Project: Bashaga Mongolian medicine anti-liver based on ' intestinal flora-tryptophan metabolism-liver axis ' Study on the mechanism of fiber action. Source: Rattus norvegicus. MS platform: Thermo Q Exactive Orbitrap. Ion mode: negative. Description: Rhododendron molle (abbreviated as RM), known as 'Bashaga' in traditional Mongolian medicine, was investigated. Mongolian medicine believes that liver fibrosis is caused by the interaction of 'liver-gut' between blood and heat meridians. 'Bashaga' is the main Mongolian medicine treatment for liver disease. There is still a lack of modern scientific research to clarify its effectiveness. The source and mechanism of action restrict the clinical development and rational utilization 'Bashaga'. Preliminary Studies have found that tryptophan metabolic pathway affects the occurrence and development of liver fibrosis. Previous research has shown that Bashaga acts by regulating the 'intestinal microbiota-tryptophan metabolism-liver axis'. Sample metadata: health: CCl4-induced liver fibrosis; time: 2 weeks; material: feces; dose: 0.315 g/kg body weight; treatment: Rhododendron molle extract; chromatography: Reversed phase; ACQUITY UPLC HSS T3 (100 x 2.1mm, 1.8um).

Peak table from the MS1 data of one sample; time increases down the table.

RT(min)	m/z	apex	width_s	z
0.20	257.8822	3.1e4	63	-
0.41	299.2588	3.4e4	9	-
0.59	103.9188	3.0e5	15	-
0.81	144.9421	3.5e4	61	-
0.85	250.8579	4.0e4	56	-
0.85	187.9040	3.6e4	56	-
0.95	102.9474	1.2e5	65	-
0.95	187.8497	7.9e4	64	-
0.95	341.8358	6.0e4	39	-
0.95	116.9231	4.7e4	43	-
0.99	146.9374	5.2e5	65	1
0.99	125.8719	3.0e5	26	-
0.99	116.9315	4.6e4	48	-
0.99	351.7909	4.0e4	58	-
0.99	337.8762	3.4e4	30	-
1.03	307.8556	2.5e5	64	-
1.03	118.9256	1.4e5	8	-
1.10	247.8986	1.5e5	13	-
1.10	246.8860	9.8e4	19	-
1.10	216.8760	6.1e4	24	-
1.13	184.9024	3.2e5	13	1
1.13	292.8960	2.9e5	13	-
1.13	428.8406	1.6e5	13	-
1.13	459.8703	1.3e5	11	-
1.13	294.8928	9.8e4	8	-
1.13	324.9138	9.2e4	8	-
1.13	406.8757	8.8e4	8	-
1.13	322.9409	8.6e4	8	-
1.13	180.9115	3.3e4	8	-
1.13	310.8938	3.1e4	8	-
1.17	418.8928	6.0e5	8	1
1.17	298.8833	5.6e5	11	1
1.17	146.9600	5.5e5	15	-
1.17	488.9019	5.5e5	8	-
1.17	532.8736	5.3e5	8	-
1.17	276.9536	4.9e5	11	-
1.17	489.9163	3.9e5	8	-
1.17	533.8883	3.8e5	8	-
1.17	390.9329	3.8e5	8	-
1.17	428.9156	3.5e5	8	-
